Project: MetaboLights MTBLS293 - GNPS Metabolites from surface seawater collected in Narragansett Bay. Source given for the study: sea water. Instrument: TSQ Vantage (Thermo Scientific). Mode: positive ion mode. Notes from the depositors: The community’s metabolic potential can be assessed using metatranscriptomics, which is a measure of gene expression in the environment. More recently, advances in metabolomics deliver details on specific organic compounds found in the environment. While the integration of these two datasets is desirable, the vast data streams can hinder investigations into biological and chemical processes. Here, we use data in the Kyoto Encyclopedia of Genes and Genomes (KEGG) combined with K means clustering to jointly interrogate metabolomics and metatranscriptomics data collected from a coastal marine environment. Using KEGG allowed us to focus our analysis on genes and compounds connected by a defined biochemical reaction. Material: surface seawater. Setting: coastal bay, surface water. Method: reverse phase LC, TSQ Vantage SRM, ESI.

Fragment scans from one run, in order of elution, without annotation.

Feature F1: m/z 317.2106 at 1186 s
299.1806:100 281.2948:29 263.2009:13 205.1342:8 225.1156:6 203.2383:5 186.9844:5 253.2529:5 193.0625:4 201.0898:4 183.1043:4 300.0045:4 219.0275:3 211.2042:3 161.1707:3 271.2595:3 173.0069:2 131.1271:2 233.2675:2 247.2746:2 243.2580:2 229.1232:2 189.2380:2 169.0055:2 207.2359:2

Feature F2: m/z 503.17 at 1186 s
383.1697:100 285.1032:17 423.2470:9 467.2291:9 365.0714:8 485.2735:7 316.9769:5 397.1731:3 403.2447:3 424.1605:2

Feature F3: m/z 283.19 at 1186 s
265.0805:100 237.1151:29 124.9974:28 106.9746:21 250.9198:20 155.0076:18 135.0370:14 134.0122:8 199.1060:8 153.0193:8 247.1552:8 137.0361:7 223.2559:6 94.9471:6 233.2174:6 211.1582:6 255.1677:5 149.0589:5 165.0102:4 227.0404:4 121.1227:3 151.1681:3 170.1992:3 241.2639:3 270.7380:3 157.1920:3 97.0863:3 215.1488:3 108.9643:2 133.0420:2

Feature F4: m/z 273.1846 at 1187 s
255.1537:100 133.0246:87 167.0904:68 227.8582:36 237.2228:15 213.2261:13 105.0393:11 227.0250:9 199.1651:7 149.1483:6 173.1208:6 245.1652:5 240.2288:5 175.0063:5 171.1056:4 157.1261:3 231.1997:3 211.1885:3 158.9697:3 147.0285:2 185.1103:2 145.0141:2 161.0895:2 222.2663:2

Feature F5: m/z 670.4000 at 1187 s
652.6226:100 635.4308:55 473.2742:52 329.1064:48 491.0012:38 613.3031:31 568.6595:25 491.9146:21 441.2492:21 653.3190:19 311.2968:18 415.4864:15 351.3075:12 583.1959:11 498.4234:11 307.2556:10 218.8356:10 595.3475:10 553.2522:9 231.1157:9 652.0934:8 588.5048:8 656.1564:8 490.1960:7 389.1085:5 624.9586:5 464.9181:5 553.7858:5 317.1085:5 556.7874:4 634.2117:3 651.2084:3

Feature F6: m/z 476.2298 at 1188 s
459.3097:100 423.2941:76 457.9354:72 458.4565:68 413.1138:67 171.0877:59 279.2272:53 417.2969:48 420.9580:47 287.9850:42 430.2044:40 368.4208:40 411.3568:38 429.3483:32 322.2622:30 416.0917:29 379.2318:28 346.9164:28 431.1808:28 262.7591:27 236.2482:26 301.1752:26 412.2443:25 440.0733:25 366.1122:23 466.9771:22 419.2609:19 310.9576:19 457.2409:18 355.2113:18 337.0735:17 220.9572:15 313.1927:14 435.0237:12 378.1422:12 359.0291:10

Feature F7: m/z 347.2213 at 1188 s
265.7217:100 255.1281:81 281.0968:79 183.1007:72 237.2701:69 201.0756:66 329.1177:61 217.1646:54 174.9973:50 265.2212:50 170.9830:49 199.0934:40 273.1334:35 195.0494:34 119.0199:31 157.0552:27 189.0606:25 227.0923:24 146.9765:23 128.9412:23 168.9903:23 172.9515:21 275.0947:21 219.1557:21 209.0811:21 131.0174:20 197.0710:20 140.9572:20 116.9497:19 213.1565:17 181.0641:17 133.0550:16 266.2772:16 158.8984:16 207.1670:15 311.1199:15

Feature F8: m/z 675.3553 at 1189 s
513.3145:100 514.1817:12 365.0004:4 421.1242:3

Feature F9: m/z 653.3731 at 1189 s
637.2534:100 395.2338:81 344.3087:55 398.0774:42 608.3240:36 569.3161:34 613.0591:31 636.3060:30 491.3907:27 572.2418:27 573.0377:26 578.6985:24 423.4075:24 329.1356:23 550.2126:20 615.8286:19 219.2045:19 311.2906:14 491.9488:13 561.8680:10 312.0833:5 439.2500:5 319.9167:4

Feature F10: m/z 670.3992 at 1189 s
636.1641:100 474.4446:80 431.2190:54 653.4829:51 634.7487:49 635.3538:48 311.1927:35 312.2074:31 624.9338:31 654.3170:24 330.1444:22 649.0541:21 626.0776:18 563.8148:16 334.0347:16 329.3693:15 462.9225:15 546.6212:11 496.4312:11 326.2362:11 348.9587:10 616.8364:10 556.9124:10 499.4286:10 405.3716:8 491.2891:8 541.9440:8 510.6582:7 372.9677:7 639.1625:6 385.2970:6 244.2868:6 406.3565:5 485.0236:5 473.0581:5 201.0415:5

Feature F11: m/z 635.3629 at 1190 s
455.2844:100 311.2605:52 419.3613:41 437.2501:35 473.1928:23 345.3373:14 380.9141:6 329.0835:4 381.4493:4 617.3034:4 363.1425:3 321.2745:3 407.4198:3 337.3856:3 219.0376:3 237.1620:3 353.2713:2 339.2677:2 365.4189:2

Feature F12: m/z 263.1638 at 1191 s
245.1127:100 227.1329:28 147.0307:15 199.1337:13 161.0673:13 108.9502:10 209.0909:10 185.0270:10 181.0535:9 163.0533:9 217.0107:8 135.0665:8 120.9175:6 202.9796:4 231.0997:4 189.1862:4 131.1132:4 118.9711:4 221.0036:3 176.9973:3 151.0886:3 133.0027:3 207.0587:3 182.9523:3 116.8753:3 145.1024:3 213.1275:3 136.9099:3 80.9735:3 143.1120:3 171.0709:2 201.2181:2 90.9724:2

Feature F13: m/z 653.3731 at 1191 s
637.3431:100 569.5880:96 571.6465:36 636.5728:30 563.0182:27 595.2420:19 461.3872:18 355.0984:17 373.1774:16 579.0150:16 465.0633:16 395.9658:15 324.3492:14 293.3160:14 479.0982:13 220.8466:13 523.2326:12 622.7035:12 608.9538:12 540.3657:11 651.0364:11 268.1730:9 490.9534:8 369.1130:7 476.1637:7 393.3588:7 567.2017:6 529.1218:6 610.1385:6 269.0397:5 555.4583:3 359.3333:3

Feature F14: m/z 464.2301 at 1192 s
267.9428:100 299.2980:72 383.9440:49 317.2556:39 347.0872:39 367.0996:38 251.2250:36 365.8403:34 446.3576:34 349.0315:29 346.1387:27 433.2964:22 417.8089:15 333.2003:15 281.2321:13 444.9851:13 404.4860:12 284.0604:11 383.2620:11 425.3391:10 305.0570:9 359.3899:8 387.0804:8 389.3834:7 219.1632:7 409.7437:7 247.0136:7 401.4954:6 427.2889:6 326.0349:5 398.2827:5 358.2822:5 309.1975:4 306.0026:4 432.2044:4 269.0460:4

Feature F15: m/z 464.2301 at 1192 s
447.1625:100 346.2580:80 300.2652:74 429.2554:66 323.0690:43 368.1108:41 446.0429:37 385.2283:35 419.1059:27 268.9843:27 387.1094:23 217.0012:23 404.2426:22 343.2207:22 332.2691:21 331.1206:18 423.2492:17 367.3538:17 171.0182:15 268.1921:15 411.2259:14 366.8371:13 334.0361:12 421.3090:11 264.9950:11 401.2615:11 453.7344:10 373.2884:10 397.0110:10 447.9993:9 432.8546:9 257.1989:9 208.1457:9 252.1252:8 424.1960:8 299.2022:8

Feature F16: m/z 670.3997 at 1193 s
591.5271:100 346.1865:42 346.6972:10 510.4677:8 592.1349:4 654.9628:4 508.5464:4 265.1450:3 474.2695:3 456.0251:3 490.9130:3 227.8766:2

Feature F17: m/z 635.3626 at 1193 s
456.1587:100 420.1852:70 455.3557:64 312.2203:51 311.2213:44 438.1863:43 437.2488:23 419.3617:20 474.2456:19 473.3687:13 401.3437:12 617.7874:11 402.2088:11 353.0783:8 345.2507:8 346.1963:8 421.2961:7 307.2512:5 183.1056:5 396.2267:4 382.2105:4 342.1452:4 619.1765:4 317.3473:4 517.4016:4 354.0857:3 577.3634:3 339.2445:3 303.3389:3 364.1774:3 381.4181:3 480.2542:3 261.3134:3 322.3533:3 565.1992:3 296.3258:2

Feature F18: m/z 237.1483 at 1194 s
219.0889:100 201.0705:53 183.1563:32 156.9567:10 173.2008:8 195.0700:6 159.1190:6 163.0117:5 177.1498:5 191.1997:4 135.0789:4 121.1299:3 116.9728:3 209.2183:3 181.0527:3 139.0916:3 98.9838:3 193.0027:2 94.9211:2 195.8136:2

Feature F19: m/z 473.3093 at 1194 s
311.3044:100 455.2702:64 419.3431:38 437.3156:29 237.2418:18 363.2644:16 219.2518:16 345.2153:13 327.1481:10 201.1610:9 381.2111:9 353.2848:8 310.7554:6 346.0625:6 456.1789:6 401.0576:5 413.3016:5 255.1184:5 279.2788:4 383.2769:4 427.3387:4 249.1967:3 299.1363:3 365.1447:3 229.1351:3 214.9375:3 225.1523:3 360.0472:3 454.3101:3 321.2599:3 351.4245:3 291.1885:3 163.1409:3 137.1064:2 197.0659:2 391.2361:2

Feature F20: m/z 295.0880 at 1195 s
200.9475:100 216.9601:21 235.0341:4 219.0129:4 277.1297:3 202.0055:3

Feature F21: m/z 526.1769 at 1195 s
484.9782:100 238.9191:12 507.2371:12 468.3230:10 346.2810:9 346.7834:8 473.0260:8 508.4917:8 240.9336:8 383.2912:7 411.9884:7 369.1880:7 363.2338:7 360.4259:7 347.3054:7 452.2250:6 459.3928:6 444.2391:6 493.3268:5 427.2318:5 480.9878:4 509.4940:4 233.9039:4 502.1689:4 253.9448:4 465.4872:4 221.1630:3 481.4919:3 463.1166:3 489.1523:3 495.4432:2 329.2002:2 490.7946:2

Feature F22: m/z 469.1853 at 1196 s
371.3087:100 389.1566:43 433.1094:13 450.9636:11 450.3064:8 273.2288:6 426.2508:6 299.1067:5 459.6926:5 382.0332:4 441.3769:4 347.2304:3 267.3346:3 346.1721:3 377.3053:3 295.1715:3 424.2320:3 409.4814:3 437.1630:3 322.2479:3 296.2560:3 432.3086:2

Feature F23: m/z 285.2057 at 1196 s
239.0941:100 109.0026:25 267.0945:24 221.1169:15 203.0704:11 154.9590:8 249.1992:2

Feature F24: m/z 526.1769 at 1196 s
485.8694:100 509.2490:85 504.5937:45 508.3754:42 480.9952:31 383.0187:24 257.1584:23 393.0031:23 355.1548:22 273.3297:20 491.1962:20 510.3028:19 346.8915:18 435.5136:17 395.6530:17 232.8344:17 344.7209:17 333.2661:16 221.0877:15 417.1183:14 495.4904:13 433.6953:12 481.5313:12 331.2398:12 301.9541:11 293.1391:10 267.2992:9 272.7900:9 428.7655:8 399.0253:8 377.1654:8 373.4444:8 464.3791:8 480.3801:6 490.2047:5 467.3051:5

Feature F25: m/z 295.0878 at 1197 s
200.9642:100 201.9806:29 216.9832:19 218.0303:6 219.0361:4 234.9879:3

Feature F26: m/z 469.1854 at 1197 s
452.1534:100 433.3770:39 372.1808:30 451.2821:27 390.2513:21 367.2814:20 409.3264:18 427.0486:18 354.2532:16 234.2572:15 442.0015:15 432.8021:13 289.8366:13 321.3233:12 341.3274:12 434.5010:12 424.0965:11 461.4308:10 316.2667:10 333.2246:10 412.8677:9 389.4398:9 264.3090:8 454.2030:8 453.3347:8 227.1166:7 289.3126:7 391.7062:7 177.8689:7 225.0419:7 406.9459:6 141.1629:6 356.2089:6 245.0732:6 343.2089:5 152.8683:5

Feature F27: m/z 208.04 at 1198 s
149.0326:100 190.0560:88 167.0081:61 187.0008:44 180.1635:27 151.9478:27 178.1451:22 172.1226:21 179.1241:20 189.1743:19 190.8305:18 195.8088:16 123.9849:14 151.1627:13 113.1210:13 132.0590:11 112.0307:9 109.0263:8 83.9927:8 137.0252:6 125.8599:4 166.2089:4 136.0313:4 158.8790:3 184.8333:2

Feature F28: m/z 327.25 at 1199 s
309.1755:100 291.1194:43 251.0453:28 235.1981:24 217.2272:9 237.1805:8 174.8631:5 155.1061:4 253.0576:4 281.0237:3 296.0175:2

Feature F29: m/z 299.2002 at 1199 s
281.1298:100 263.1580:48 229.1319:19 239.1655:18 199.0401:16 253.2582:14 185.1337:12 197.0361:11 221.1262:10 171.0642:9 210.9963:8 237.1177:7 257.0943:6 225.0937:6 157.0279:5 183.1790:5 243.0766:4 227.2133:4 231.0136:4 215.1214:4 187.1804:4 194.9722:4 147.0750:4 189.2053:4 133.0650:3 271.1134:3 143.1055:3 213.0689:3 130.9632:3 207.1012:3 203.0273:3 145.0422:3 169.1618:3 233.1870:3 235.1003:3 128.9532:3

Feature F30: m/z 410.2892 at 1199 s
347.2279:100 365.1307:53 375.0026:46 392.0315:42 357.1559:35 276.9045:25 307.2420:24 259.0425:12 325.2544:11 369.0997:11 339.3429:11 374.1119:10 343.0993:9 289.1450:9 245.0870:9 213.0662:8 279.1780:8 373.0896:8 255.1701:7 241.2948:7 209.0376:7 211.1560:7 381.3306:5 241.9596:5 396.3875:5 353.3195:4 351.4222:4 197.1916:4 143.0285:3 185.1078:3 187.1113:3 181.0783:3 295.2290:3 221.0668:3 230.8013:3 312.2807:3
